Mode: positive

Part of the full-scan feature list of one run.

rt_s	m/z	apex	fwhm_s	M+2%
92	186.977	1.1e2	6	-
95	411.004	2.6e2	9	-
95	251.962	1.1e2	6	-
96	493.968	1.0e3	8	54
96	146.062	1.5e2	10	-
96	497.964	1.5e2	6	-
96	414.015	1.4e2	7	-
96	196.043	3.9e2	7	11
96	491.968	3.1e2	8	-
96	358.094	2.9e2	6	-
96	968.976	1.4e2	4	79
96	396.047	1.2e2	6	-
96	639.027	1.1e2	4	-
97	178.034	1.5e2	9	-
100	326.964	1.4e2	10	-
101	213.961	4.8e2	13	-
101	228.964	1.9e2	13	-
101	211.961	1.2e2	13	-
102	256.970	4.0e2	7	-
103	254.986	5.0e2	13	-
103	169.974	1.1e2	12	-
103	215.956	2.3e2	13	-
104	186.976	1.3e2	6	-
105	140.993	1.5e2	92	-
107	332.129	3.2e2	3	-
110	171.988	2.6e2	6	-
110	173.984	1.1e2	6	-
111	217.966	2.7e2	7	-
111	182.078	2.6e2	5	-
111	215.976	4.4e2	6	-
111	289.969	1.1e2	6	-
112	101.021	1.7e2	6	-
118	507.984	1.9e2	3	55
120	132.097	6.6e2	5	-
123	140.033	1.0e2	4	-
127	186.968	1.8e2	25	-
127	180.086	1.1e2	4	-
129	145.953	2.0e2	83	-
129	243.931	1.2e2	5	-
130	142.006	3.3e2	5	-
